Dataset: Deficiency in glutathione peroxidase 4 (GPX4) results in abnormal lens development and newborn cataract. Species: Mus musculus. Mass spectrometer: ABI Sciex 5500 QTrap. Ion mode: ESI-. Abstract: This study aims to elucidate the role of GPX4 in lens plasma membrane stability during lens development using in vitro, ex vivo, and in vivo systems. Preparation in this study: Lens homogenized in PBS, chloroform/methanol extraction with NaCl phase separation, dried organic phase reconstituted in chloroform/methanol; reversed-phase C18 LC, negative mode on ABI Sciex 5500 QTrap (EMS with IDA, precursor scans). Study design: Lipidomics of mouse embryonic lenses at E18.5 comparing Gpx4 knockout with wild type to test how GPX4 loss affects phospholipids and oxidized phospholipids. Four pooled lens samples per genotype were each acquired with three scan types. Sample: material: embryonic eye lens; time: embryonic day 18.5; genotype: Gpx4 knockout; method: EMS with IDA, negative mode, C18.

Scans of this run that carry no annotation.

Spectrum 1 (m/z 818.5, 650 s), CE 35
             m/e    abundance [%]
           302.6            36.23
           326.7            19.57
           352.2            32.62
           354.6            21.02
           374.6            26.81
           428.4            23.91
           437.3            11.60
           461.7            61.57
           507.7           100.00
           772.1            13.05

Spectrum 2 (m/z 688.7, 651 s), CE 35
             m/e    abundance [%]
           226.4           100.00
           252.6            76.46
           396.4            18.71
           472.7            48.68
           476.3            36.89
           477.7            19.25
           524.6            26.20
           568.5            21.92
           668.7            22.46
           688.6            32.62

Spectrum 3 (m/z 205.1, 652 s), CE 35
             m/e    abundance [%]
           116.2            16.33
           120.3            69.40
           144.4            67.36
           154.4            26.54
           156.7            17.35
           160.3            16.33
           164.5            87.76
           176.7            18.37
           184.4           100.00
           185.2            26.54

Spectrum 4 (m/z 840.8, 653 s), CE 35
             m/e    abundance [%]
           398.2            56.35
           410.5            52.10
           432.5            50.68
           464.4            87.30
           482.5            50.68
           486.5            74.66
           488.6            49.29
           494.5            52.10
           800.4            70.41
           840.7           100.00

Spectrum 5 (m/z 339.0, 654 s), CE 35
             m/e    abundance [%]
           146.3            14.42
           162.5            49.42
           194.2            15.61
           230.5            13.25
           254.5            18.68
           270.4            13.25
           278.4            34.98
           294.5            15.37
           298.3           100.00
           318.5            89.38

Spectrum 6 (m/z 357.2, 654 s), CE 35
             m/e    abundance [%]
           208.5            15.26
           232.4            34.90
           252.4            15.26
           276.5            22.74
           296.2            18.37
           298.4            26.80
           308.4            15.57
           316.3           100.00
           336.4            86.92
           357.3            17.76

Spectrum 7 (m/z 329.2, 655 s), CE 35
             m/e    abundance [%]
           194.4            12.99
           204.4            31.50
           216.5             9.06
           224.1            22.05
           240.5            11.42
           244.4            21.66
           268.4            23.63
           280.5            12.60
           288.3            26.37
           308.4           100.00

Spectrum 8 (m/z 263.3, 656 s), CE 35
             m/e    abundance [%]
           156.6            22.15
           166.3             9.40
           174.8            18.12
           178.4            13.43
           182.5            17.11
           194.3             9.40
           202.5            21.14
           214.5             9.74
           222.4            63.45
           242.3           100.00

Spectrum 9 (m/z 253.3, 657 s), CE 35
             m/e    abundance [%]
           148.5            23.29
           164.8            19.27
           168.3            22.99
           172.5            23.62
           192.5            26.41
           204.3            25.78
           206.5            33.24
           208.6            33.86
           212.4            16.15
           232.3           100.00

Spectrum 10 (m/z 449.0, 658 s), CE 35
             m/e    abundance [%]
           304.4            67.23
           306.4            51.65
           308.5            39.75
           324.4            48.77
           342.3            47.96
           344.3            59.02
           368.5            63.09
           388.4            62.70
           408.4           100.00
           428.4            59.85

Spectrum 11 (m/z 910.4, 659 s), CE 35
             m/e    abundance [%]
           400.5            50.00
           404.5            50.00
           419.5            50.00
           442.6            37.50
           505.6            41.67
           612.5            41.67
           620.6            41.67
           672.9           100.00
           809.8            75.00
           910.3            66.65

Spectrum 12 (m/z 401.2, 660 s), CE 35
             m/e    abundance [%]
           232.2            23.89
           256.4            33.84
           274.3            27.37
           276.3            27.37
           316.4            77.15
           320.4            55.23
           340.4            90.58
           358.5            27.86
           360.4            81.10
           380.4           100.00

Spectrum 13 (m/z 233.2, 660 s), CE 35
             m/e    abundance [%]
           116.3            40.81
           128.4            19.17
           156.4            25.00
           166.6            25.00
           168.3            20.83
           186.4            25.83
           192.4            11.67
           204.5            31.68
           212.5            65.81
           214.4           100.00

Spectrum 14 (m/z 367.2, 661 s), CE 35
             m/e    abundance [%]
           214.6            13.40
           216.4            15.46
           222.2            19.25
           242.2            31.97
           262.3            19.59
           266.4            14.09
           286.3            18.22
           306.5           100.00
           326.4            76.99
           346.5            87.94

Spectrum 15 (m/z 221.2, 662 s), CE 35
             m/e    abundance [%]
           152.3            22.63
           154.3           100.00
           156.3            35.76
           160.3            23.35
           172.5            36.50
           174.3            27.00
           176.4            55.48
           180.4            58.40
           200.3            53.28
           221.3            45.98

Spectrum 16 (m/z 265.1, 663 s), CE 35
             m/e    abundance [%]
           109.3            28.15
           110.4            19.80
           160.3            25.97
           178.3            21.34
           180.4            17.33
           204.4            46.40
           216.4            59.72
           220.3            33.41
           224.4            46.73
           244.3           100.00

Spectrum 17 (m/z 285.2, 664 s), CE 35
             m/e    abundance [%]
           154.3            28.27
           178.5            20.68
           181.0            22.75
           182.5            26.18
           188.4            32.41
           210.5            37.93
           244.3            79.27
           256.4            34.45
           264.3           100.00
           265.9            22.07

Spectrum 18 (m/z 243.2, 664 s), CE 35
             m/e    abundance [%]
           112.1            21.11
           128.4            32.21
           129.9            17.78
           174.2            42.22
           181.4            18.88
           182.4            36.67
           200.6            31.11
           202.4           100.00
           214.1            21.11
           222.5            93.32

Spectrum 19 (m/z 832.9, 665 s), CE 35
             m/e    abundance [%]
           280.8            36.04
           402.5            38.38
           416.6           100.00
           448.4            38.38
           466.4            29.08
           476.4            74.41
           528.5            51.17
           530.6            45.34
           620.6            29.08
           832.8            53.47

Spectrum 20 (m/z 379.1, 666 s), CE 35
             m/e    abundance [%]
           212.3            12.67
           254.4            12.89
           278.4            13.57
           298.2            61.30
           314.3            16.07
           318.4           100.00
           330.2            17.42
           332.6            25.56
           338.4            89.61
           358.4            96.84

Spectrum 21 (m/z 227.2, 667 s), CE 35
             m/e    abundance [%]
           142.4            32.27
           146.6            25.97
           162.3           100.00
           166.3            23.62
           178.2            47.23
           182.4            17.32
           186.3            51.94
           198.3            34.64
           206.3            42.52
           227.1            40.15

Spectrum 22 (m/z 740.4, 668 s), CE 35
             m/e    abundance [%]
           252.5            65.53
           354.5            68.95
           408.6            72.41
           454.5            58.64
           500.4            62.06
           510.5            72.41
           532.4           100.00
           553.6            86.23
           700.2            93.12
           740.4            93.12

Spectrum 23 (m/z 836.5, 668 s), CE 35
             m/e    abundance [%]
           302.6           100.00
           328.6             8.03
           549.7            13.68
           836.3             6.84

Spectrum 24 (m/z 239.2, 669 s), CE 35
             m/e    abundance [%]
           130.4            24.29
           154.4            82.15
           155.0            44.29
           166.4            25.71
           190.3            35.73
           194.5           100.00
           196.4            45.03
           198.3            61.40
           218.4            56.45
           239.4            45.03

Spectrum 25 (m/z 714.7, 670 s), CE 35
             m/e    abundance [%]
           252.6            35.99
           320.6            34.77
           435.6            31.10
           450.5            30.49
           464.4            32.93
           490.4            57.32
           508.7            32.32
           510.6            40.84
           530.5            48.78
           714.6           100.00

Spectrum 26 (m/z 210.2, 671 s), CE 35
             m/e    abundance [%]
           136.2            27.09
           145.3            34.37
           155.4            31.26
           162.3            52.11
           162.9            31.26
           165.4            27.09
           171.4           100.00
           181.5            39.59
           189.3            32.30
           191.6            29.17

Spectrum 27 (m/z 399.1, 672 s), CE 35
             m/e    abundance [%]
           246.3            15.15
           254.5            17.43
           298.3            32.01
           310.4            20.86
           318.4            55.14
           330.5            16.29
           334.6            17.43
           338.4            52.57
           358.4            75.19
           378.4           100.00

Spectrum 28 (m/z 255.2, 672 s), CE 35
             m/e    abundance [%]
           142.3            23.58
           170.4           100.00
           186.3            19.55
           190.5            12.64
           194.4            35.06
           204.5            15.52
           210.2            18.40
           214.3            50.58
           234.4            67.28
           236.9            19.55

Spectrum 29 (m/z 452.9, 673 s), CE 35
             m/e    abundance [%]
           328.4            62.00
           332.4            29.17
           348.4            26.72
           352.5            33.58
           364.4            33.33
           372.4            46.80
           392.4            76.95
           406.7           100.00
           412.4            44.35
           432.4            70.85

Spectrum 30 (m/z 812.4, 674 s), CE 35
             m/e    abundance [%]
           278.8            32.69
           304.2            15.69
           304.7            35.30
           306.5            35.94
           423.4            17.65
           498.6            24.84
           522.2            16.99
           543.5            37.92
           549.8            25.49
           812.3           100.00

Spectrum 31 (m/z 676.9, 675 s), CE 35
             m/e    abundance [%]
           342.6            20.69
           432.2            25.85
           468.7            20.69
           472.4            43.12
           488.5            20.69
           492.5            23.28
           516.6            24.13
           596.6            25.00
           636.6            37.06
           676.6           100.00

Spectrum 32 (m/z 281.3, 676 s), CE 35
             m/e    abundance [%]
           174.5            39.92
           176.4            25.28
           196.5            13.43
           204.5            17.78
           216.4            24.90
           220.4            90.11
           234.5            16.60
           240.2            67.19
           260.4           100.00
           261.5            14.22

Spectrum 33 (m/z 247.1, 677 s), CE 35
             m/e    abundance [%]
           140.3            12.77
           166.4            15.96
           178.3            60.12
           198.5            39.92
           199.5            25.54
           200.5           100.00
           206.4            34.58
           226.2            12.24
           226.6            24.48
           247.4            19.16

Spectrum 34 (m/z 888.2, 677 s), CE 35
             m/e    abundance [%]
           304.5            24.54
           382.4             7.43
           400.3             8.18
           418.7            22.68
           419.7            19.70
           421.5            13.38
           439.5             8.55
           483.8             6.69
           599.7            20.45
           888.3           100.00

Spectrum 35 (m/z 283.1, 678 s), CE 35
             m/e    abundance [%]
           132.2            34.42
           194.3            47.51
           198.2            72.07
           216.1            72.07
           222.4            57.37
           236.2            49.16
           242.2           100.00
           254.6            37.69
           262.3            72.07
           264.6            45.90

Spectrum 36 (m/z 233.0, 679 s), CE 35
             m/e    abundance [%]
           116.4            16.06
           130.1            21.75
           172.4            44.54
           186.2            31.60
           188.4            33.65
           190.8            22.27
           192.3            26.42
           204.6            41.96
           212.3            42.45
           214.3           100.00

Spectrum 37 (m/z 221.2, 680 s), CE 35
             m/e    abundance [%]
           132.3            35.52
           136.4            56.22
           154.3           100.00
           154.9            44.64
           156.3            65.28
           172.5            24.79
           175.0            32.21
           176.4            28.92
           180.2            53.74
           200.2            72.75

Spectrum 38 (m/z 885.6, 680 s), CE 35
             m/e    abundance [%]
           152.2             6.77
           282.7             8.62
           302.7            29.83
           303.8             2.92
           418.7            57.86
           438.5             6.77
           580.8            35.38
           598.9             7.07
           601.1             2.62
           885.2           100.00

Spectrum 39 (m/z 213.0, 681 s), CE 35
             m/e    abundance [%]
           116.4            12.02
           138.3             6.29
           149.1             6.56
           150.1             4.92
           164.3            16.67
           166.3             4.37
           168.3            31.14
           172.3            11.48
           192.4            58.20
           197.3           100.00

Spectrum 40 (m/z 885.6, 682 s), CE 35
             m/e    abundance [%]
           282.5             5.78
           302.7            44.90
           314.6             7.31
           418.7            86.28
           438.7             8.22
           580.9            34.11
           598.9            19.34
           600.9             5.94
           885.3           100.00

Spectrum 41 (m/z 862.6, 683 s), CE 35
             m/e    abundance [%]
           280.6            36.60
           281.6            21.96
           282.6           100.00
           297.2            29.27
           314.6            14.64
           368.3            14.64
           426.5            19.51
           490.6            12.20
           578.8            14.64
           612.6            14.64

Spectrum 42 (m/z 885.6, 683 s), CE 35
             m/e    abundance [%]
           282.7             5.91
           297.6             7.52
           302.7            42.65
           314.6             8.48
           418.6            72.27
           436.7             4.62
           438.5             6.12
           580.9            31.91
           598.8             9.56
           885.3           100.00

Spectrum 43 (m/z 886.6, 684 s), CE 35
             m/e    abundance [%]
           152.1            35.72
           240.1             8.93
           282.9           100.00
           283.6            44.65
           302.6            16.08
           303.7            26.78
           315.4            17.86
           419.9            12.50
           599.9            14.28
           886.4            32.15

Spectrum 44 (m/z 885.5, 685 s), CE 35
             m/e    abundance [%]
           152.3            29.35
           222.3             8.26
           240.4             7.34
           282.6           100.00
           302.7            36.69
           580.8             7.34
           598.8             3.67

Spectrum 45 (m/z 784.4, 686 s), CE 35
             m/e    abundance [%]
           267.4           100.00

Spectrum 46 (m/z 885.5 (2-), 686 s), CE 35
             m/e    abundance [%]
           282.7            14.82
           302.6            40.09
           303.5             2.58
           418.7            65.87
           436.6             5.15
           438.6             2.58
           580.9            45.09
           598.9            16.43
           601.1             3.70
           885.3           100.00

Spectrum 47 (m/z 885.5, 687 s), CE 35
             m/e    abundance [%]
           152.3            12.12
           240.1            29.30
           282.7            53.52
           300.9             5.05
           302.7           100.00
           314.7             5.05
           418.7            18.18
           581.1            22.22

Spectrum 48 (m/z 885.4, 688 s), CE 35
             m/e    abundance [%]
           302.7            48.27
           303.7             9.44
           314.3             5.63
           418.6            93.65
           438.6             6.53
           580.8            30.86
           600.9            13.61
           885.3           100.00

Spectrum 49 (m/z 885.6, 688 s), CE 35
             m/e    abundance [%]
           282.7             6.02
           297.6             2.84
           302.5            30.93
           314.6             2.67
           418.7            75.10
           438.6             9.53
           580.8            38.79
           598.9             6.19
           600.8             6.35
           885.3           100.00

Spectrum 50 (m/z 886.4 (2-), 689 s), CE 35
             m/e    abundance [%]
           297.2             6.14
           302.7            23.24
           303.6            17.49
           418.6            40.72
           419.6            31.47
           580.8             9.66
           581.9            19.06
           598.9             5.22
           599.9             8.62
           886.3           100.00

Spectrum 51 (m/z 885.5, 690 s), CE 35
             m/e    abundance [%]
           152.3            29.20
           222.2            13.27
           240.2            12.39
           282.8           100.00
           302.6            48.68
           314.5            37.16

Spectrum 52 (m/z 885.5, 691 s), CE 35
             m/e    abundance [%]
           302.6            39.55
           303.6             3.80
           314.9             3.80
           418.6            87.84
           436.6             9.12
           438.5             7.60
           580.9            32.69
           598.9             6.46
           600.6             3.04
           885.3           100.00

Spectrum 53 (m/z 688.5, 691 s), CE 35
             m/e    abundance [%]
           226.6            31.81
           227.2            10.51
           252.7            30.40
           254.5            28.42
           280.5            25.29
           298.1            11.93
           314.5             7.67
           459.8             6.82
           464.6             7.10
           688.2           100.00

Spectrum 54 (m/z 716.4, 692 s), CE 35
             m/e    abundance [%]
           226.5            30.00
           252.6            62.26
           253.6            27.78
           254.5           100.00
           280.7            36.67
           325.6            34.45
           364.8            26.66
           450.6            22.23
           716.1            36.67
           716.7            22.23

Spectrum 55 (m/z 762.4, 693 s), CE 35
             m/e    abundance [%]
           248.5             3.14
           254.6            87.06
           282.7            38.43
           286.2             3.14
           308.6             4.71
           326.7           100.00
           327.8            13.72
           433.5             5.10
           451.7            62.35
           762.2            19.21

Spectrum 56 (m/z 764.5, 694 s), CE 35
             m/e    abundance [%]
           280.6            25.10
           300.7             3.43
           302.6           100.00
           327.7             6.53
           330.7             8.93
           477.8             8.93
           499.6             4.12
           764.2             7.21

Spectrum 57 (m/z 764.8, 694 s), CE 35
             m/e    abundance [%]
           233.0             4.90
           254.8             8.83
           258.7            13.42
           280.7            24.85
           302.6           100.00
           303.6            13.42
           312.6             7.85
           330.8            24.52
           474.6             7.19
           477.7            19.62

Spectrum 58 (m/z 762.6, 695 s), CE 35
             m/e    abundance [%]
           190.7            11.54
           228.5             4.27
           252.4             3.85
           254.6            56.84
           326.6           100.00
           451.8            85.89
           534.0             3.85
           702.6             3.85
           762.7             4.27

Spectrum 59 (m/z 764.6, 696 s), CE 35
             m/e    abundance [%]
           258.6             6.32
           280.6            15.39
           302.6           100.00
           330.7            15.11
           477.8            13.46

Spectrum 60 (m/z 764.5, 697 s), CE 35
             m/e    abundance [%]
           258.6             6.09
           280.6            20.75
           302.7           100.00
           328.8             5.27
           330.8            14.50
           477.9             5.27
           764.2             7.91

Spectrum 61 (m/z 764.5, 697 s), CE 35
             m/e    abundance [%]
           252.6             6.59
           280.7            43.95
           300.7             5.86
           302.7           100.00
           305.0             4.39
           328.8            23.44
           330.7            23.07
           477.8             8.79
           552.7             7.69
           764.2            18.31

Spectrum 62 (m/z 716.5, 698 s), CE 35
             m/e    abundance [%]
           226.7            19.04
           252.5            28.56
           253.5            14.81
           254.6           100.00
           280.6            12.70
           477.9             5.29
           532.2             5.29
           716.2            31.74

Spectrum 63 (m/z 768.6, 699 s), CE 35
             m/e    abundance [%]
           303.6            76.95
           330.5            46.17
           348.5           100.00
           352.7            38.48
           476.4            38.48
           484.3            66.65
           565.3            51.27
           582.6            38.48
           588.3            61.52
           598.6            51.27

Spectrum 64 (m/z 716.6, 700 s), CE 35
             m/e    abundance [%]
           226.6             9.52
           252.5           100.00
           253.6            22.20
           254.4            11.10
           254.8            71.39
           283.5            23.79
           335.4            14.28
           342.6            14.28
           381.5            19.04
           420.2            28.56

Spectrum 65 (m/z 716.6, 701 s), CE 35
             m/e    abundance [%]
           226.5            35.45
           252.6            30.40
           254.6           100.00
           281.6            13.93
           352.4             3.80
           382.4            15.20
           390.3            10.13
           402.3             3.80

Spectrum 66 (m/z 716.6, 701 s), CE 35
             m/e    abundance [%]
           226.5            23.24
           252.6            78.22
           253.6             4.23
           254.6           100.00
           280.9            23.95
           282.7            14.79
           373.5             3.52
           451.7            14.79
           716.8             5.64

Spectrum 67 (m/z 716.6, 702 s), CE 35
             m/e    abundance [%]
           226.4            12.14
           252.7            49.73
           254.5           100.00
           255.5             6.93
           280.5            23.12
           477.7             7.51
           505.6             3.47

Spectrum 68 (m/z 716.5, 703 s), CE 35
             m/e    abundance [%]
           226.5            23.91
           252.4            38.45
           252.9            14.53
           253.5             8.54
           254.6           100.00
           280.5            20.51
           281.8            11.11
           477.8            29.91
           479.8            21.36
           716.2            12.82

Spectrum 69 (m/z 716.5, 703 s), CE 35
             m/e    abundance [%]
           226.9            10.09
           252.5            35.79
           253.8            22.94
           254.7           100.00
           280.6            14.67
           281.1             7.34
           326.4             4.59
           394.3             3.67
           606.7             5.51

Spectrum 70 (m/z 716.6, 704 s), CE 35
             m/e    abundance [%]
           226.7            21.92
           252.6            69.53
           254.6           100.00
           280.7            28.34
           459.7             8.56
           468.5             3.74
           477.6             8.56
           479.7             6.42
           610.6             6.42

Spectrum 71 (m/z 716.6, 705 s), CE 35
             m/e    abundance [%]
           226.7           100.00
           252.6            84.23
           254.4            94.73
           254.7            61.38
           280.5            26.32
           281.7            17.54
           480.0            21.06
           528.5            10.53
           593.3             8.77
           716.5            12.29

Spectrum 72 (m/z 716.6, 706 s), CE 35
             m/e    abundance [%]
           226.9            21.42
           252.4            48.19
           253.4            10.27
           254.6           100.00
           280.7             9.38
           281.5             3.12

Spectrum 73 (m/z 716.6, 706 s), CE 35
             m/e    abundance [%]
           226.9            32.18
           252.7            12.65
           254.7           100.00
           280.5             5.75
           309.3             3.45
           344.5             8.04
           414.3             5.75
           516.7            18.38
           600.7             4.60
           616.5             4.60

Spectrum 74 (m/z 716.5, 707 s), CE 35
             m/e    abundance [%]
           252.6            67.87
           254.6           100.00
           255.8             8.03
           280.5            16.80

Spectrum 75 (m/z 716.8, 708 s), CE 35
             m/e    abundance [%]
           226.5            10.45
           252.6           100.00
           253.6            14.18
           254.6            74.66
           255.5            11.94
           280.8            10.45
           281.4            15.67
           402.4             6.72
           532.5            13.44
           717.1             5.97

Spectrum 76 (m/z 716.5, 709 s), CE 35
             m/e    abundance [%]
           226.5            20.00
           252.5            47.68
           254.0             9.23
           254.7           100.00
           280.5             9.23
           280.9            12.30
           298.0             7.69
           327.6             6.15
           476.6             4.61

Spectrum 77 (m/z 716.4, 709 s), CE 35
             m/e    abundance [%]
           226.6            16.67
           252.5            36.18
           254.6           100.00
           255.4             5.32
           280.7             8.16
           282.4             4.97
           459.5             3.55
           477.7             9.58
           716.1            24.83

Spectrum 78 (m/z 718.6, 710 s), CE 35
             m/e    abundance [%]
           253.7             6.06
           254.5            66.65
           255.8             9.09
           282.7            36.35
           368.3            15.15
           416.3            12.12
           512.5            12.12
           548.7            15.15
           578.7            30.30
           718.5           100.00

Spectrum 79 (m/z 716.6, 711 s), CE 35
             m/e    abundance [%]
           226.5            11.94
           252.6            42.09
           254.6           100.00
           255.8             8.36
           280.7             5.97
           477.7            10.15
           479.7             5.67
           716.3            11.04

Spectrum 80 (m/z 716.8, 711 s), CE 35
             m/e    abundance [%]
           252.7           100.00
           254.6            66.65
           280.8            27.59
           396.1            10.35
           463.2             5.75
           472.6             9.20
           476.4             6.90

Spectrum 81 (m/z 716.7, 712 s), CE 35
             m/e    abundance [%]
           227.0             8.47
           252.6           100.00
           253.4             5.08
           254.7            98.29
           280.7            45.75
           281.7             6.77
           412.4             8.47
           414.4            10.17
           468.4            11.86

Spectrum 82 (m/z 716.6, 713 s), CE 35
             m/e    abundance [%]
           234.6             3.92
           252.6            31.37
           254.6           100.00
           281.7             8.83
           402.3             5.88
           439.4             3.92

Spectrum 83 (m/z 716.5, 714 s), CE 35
             m/e    abundance [%]
           226.4             5.40
           252.7            68.21
           254.7           100.00
           255.6             8.78
           560.4             4.05

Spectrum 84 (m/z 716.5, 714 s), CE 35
             m/e    abundance [%]
           252.7            38.23
           253.5             5.88
           254.7           100.00
           280.5             6.86
           282.4             8.82
           458.6            11.76

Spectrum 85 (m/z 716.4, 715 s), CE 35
             m/e    abundance [%]
           226.6            17.83
           252.7            65.92
           253.5            18.62
           254.6           100.00
           280.6            46.12
           282.8             5.04
           459.5             4.65
           477.9            21.33
           478.9            10.47
           716.1            34.50

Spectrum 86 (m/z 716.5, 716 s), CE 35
             m/e    abundance [%]
           226.6            12.21
           252.6           100.00
           253.7            12.68
           254.6            93.46
           280.7             6.57
           450.9             7.04
           478.0             3.76
           478.7             3.29
           479.9             3.76

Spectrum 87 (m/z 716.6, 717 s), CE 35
             m/e    abundance [%]
           252.7            26.44
           253.5            34.47
           254.6           100.00
           280.3             4.60
           281.8            13.79
           346.2             5.75
           452.5             5.75
           472.5             5.75
           514.8             3.45

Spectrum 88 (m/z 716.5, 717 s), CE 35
             m/e    abundance [%]
           252.6            76.17
           253.8             5.72
           254.7           100.00
           281.8             9.52
           282.5             4.28
           477.6            13.82
           478.7             6.67
           479.8             5.72
           492.4            18.57
           716.1            27.15

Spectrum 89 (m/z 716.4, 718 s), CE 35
             m/e    abundance [%]
           252.6           100.00
           253.5            16.49
           254.6            96.24
           280.4            20.20
           316.4             4.79
           339.7             9.58
           410.4            12.77
           477.7            26.59
           479.6             9.05
           716.2            14.89

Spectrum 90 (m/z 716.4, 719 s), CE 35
             m/e    abundance [%]
           252.3            11.59
           252.8             8.69
           254.6           100.00
           255.6             7.24
           280.4            40.58
           477.7            25.37
           479.8            26.07
           636.5             7.24
           716.2            18.84

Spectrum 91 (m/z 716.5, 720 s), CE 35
             m/e    abundance [%]
           252.4            63.72
           254.7           100.00
           255.6            13.18
           255.9             3.30
           334.3             5.49
           348.5             6.59
           360.9             6.59
           406.4            10.99
           452.5             4.39
           665.6             5.49

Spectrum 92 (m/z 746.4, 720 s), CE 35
             m/e    abundance [%]
           282.4            10.96
           326.6            12.56
           374.7            11.41
           417.7            34.25
           435.7           100.00
           746.1             7.08

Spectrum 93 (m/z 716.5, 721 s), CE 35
             m/e    abundance [%]
           226.7            10.30
           252.6            80.08
           254.5           100.00
           255.4            11.63
           280.6            15.95
           281.6            10.64
           477.7            18.93
           479.8            27.93
           676.9             9.97
           716.1            49.85

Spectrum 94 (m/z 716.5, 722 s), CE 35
             m/e    abundance [%]
           252.5           100.00
           253.6            13.22
           254.6            95.85
           255.7            34.72
           280.8            14.05
           386.7            14.05
           387.8            11.57
           424.4            14.87
           452.5             6.61
           468.6            13.22

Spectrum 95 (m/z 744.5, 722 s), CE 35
             m/e    abundance [%]
           252.6            46.66
           254.6            45.34
           280.5            70.65
           281.8            29.32
           363.5            33.33
           424.1            54.69
           479.6            52.00
           505.9            41.33
           536.0            68.02
           744.3           100.00

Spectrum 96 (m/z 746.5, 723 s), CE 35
             m/e    abundance [%]
           282.6             4.83
           326.7            41.09
           374.8            19.34
           417.7            29.57
           435.6           100.00

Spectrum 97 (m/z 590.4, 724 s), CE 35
             m/e    abundance [%]
           319.7           100.00
           320.8             3.72

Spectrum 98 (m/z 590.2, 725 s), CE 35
             m/e    abundance [%]
           301.6             3.87
           319.7           100.00
           449.7             3.36
           469.7             3.16

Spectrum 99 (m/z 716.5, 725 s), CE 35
             m/e    abundance [%]
           254.4           100.00
           341.9            17.40
           360.5            21.75
           376.6            13.05
           386.6            34.79
           387.4            26.10
           387.8            34.79
           412.7            39.14
           486.6            17.40
           616.5            15.22

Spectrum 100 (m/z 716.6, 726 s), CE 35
             m/e    abundance [%]
           252.6            81.15
           254.4           100.00
           278.6             8.70
           279.5            13.04
           280.8            18.85
           314.6             8.70
           377.5             8.70
           387.1            13.04
           477.7            20.29
           479.7            21.74

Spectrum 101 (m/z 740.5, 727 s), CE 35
             m/e    abundance [%]
           131.3            11.71
           254.6            12.77
           278.7            54.25
           280.6           100.00
           304.6            41.50
           306.7            10.64
           451.9             6.38

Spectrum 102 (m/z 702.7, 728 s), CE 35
             m/e    abundance [%]
           254.7            85.30
           255.6           100.00
           280.8            91.16
           281.5            52.93
           392.7             8.83

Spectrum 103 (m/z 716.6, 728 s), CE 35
             m/e    abundance [%]
           252.6            51.69
           254.6           100.00
           280.7            44.17
           281.6            21.67
           386.7            17.50
           400.0            12.50
           412.4             7.50
           479.8            10.00
           488.6            12.50
           636.5            11.67

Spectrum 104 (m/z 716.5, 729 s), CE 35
             m/e    abundance [%]
           252.7            20.90
           254.5           100.00
           280.5            16.36
           281.5             4.54
           282.7             4.54
           386.7             4.54
           452.4             5.00
           461.8             3.63
           477.8             5.00
           716.2            45.00

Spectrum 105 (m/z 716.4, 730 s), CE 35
             m/e    abundance [%]
           252.4            17.81
           254.6           100.00
           280.7            73.97
           308.7            31.49
           386.7             8.91
           387.7            10.96
           418.7            16.43
           451.7            22.60
           477.7             9.59
           716.3            82.18

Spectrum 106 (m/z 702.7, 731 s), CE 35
             m/e    abundance [%]
           254.5            75.57
           254.8            44.45
           255.7            60.03
           266.5            44.45
           280.5           100.00
           281.4            53.33
           281.8            40.01
           402.7            33.35
           436.5            97.78
           450.8            37.79

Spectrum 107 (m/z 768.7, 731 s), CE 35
             m/e    abundance [%]
           302.5            11.90
           304.7            59.52
           306.6            80.96
           330.7            47.61
           331.7            14.28
           404.4            19.04
           424.3            19.04
           476.6            16.66
           494.3           100.00
           500.6            42.85

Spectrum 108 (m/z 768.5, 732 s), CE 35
             m/e    abundance [%]
           302.7           100.00
           303.5            43.38
           304.6            82.37
           305.6            50.73
           306.8            63.23
           330.7            33.81
           331.8            60.30
           332.7            36.04
           435.8            39.70
           768.2            30.88

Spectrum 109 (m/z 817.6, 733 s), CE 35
             m/e    abundance [%]
           280.7           100.00
           281.6            80.91
           282.7            42.85
           283.4            26.20
           308.8            21.42

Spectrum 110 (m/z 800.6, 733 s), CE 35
             m/e    abundance [%]
           267.1             8.22
           272.2            10.96
           280.8           100.00
           307.1             4.11
           308.6             8.22
           309.0             5.48
           402.9            46.58
           754.1             4.11

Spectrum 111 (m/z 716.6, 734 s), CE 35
             m/e    abundance [%]
           252.5            17.77
           254.6            82.23
           280.6           100.00
           282.7             8.22
           451.7            20.06
           477.9             7.57

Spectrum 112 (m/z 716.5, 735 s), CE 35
             m/e    abundance [%]
           252.5            11.11
           254.6            65.77
           280.7           100.00
           433.6             4.44
           451.7            16.89
           477.6             8.45

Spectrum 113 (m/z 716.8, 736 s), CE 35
             m/e    abundance [%]
           252.5             9.31
           254.7           100.00
           280.5            83.79
           451.6            15.78

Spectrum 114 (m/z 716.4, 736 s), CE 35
             m/e    abundance [%]
           252.5            22.71
           254.6            65.53
           280.6           100.00
           451.7            19.78
           477.8            11.35
           716.2            21.97

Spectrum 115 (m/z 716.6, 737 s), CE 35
             m/e    abundance [%]
           252.5             4.11
           254.5            79.93
           280.6           100.00
           452.2             5.48

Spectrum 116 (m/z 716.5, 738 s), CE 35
             m/e    abundance [%]
           252.7             8.00
           254.5            30.49
           254.9            19.49
           280.6           100.00
           451.3            10.00
           451.9            18.49
           477.7            14.50
           716.2            49.00

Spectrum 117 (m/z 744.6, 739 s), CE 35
             m/e    abundance [%]
           280.8            83.35
           281.4           100.00
           282.0            83.35

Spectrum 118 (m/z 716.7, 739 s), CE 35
             m/e    abundance [%]
           254.6           100.00
           256.0            29.42
           280.6            90.19
           309.9             3.92
           386.7            33.33
           387.9             7.84
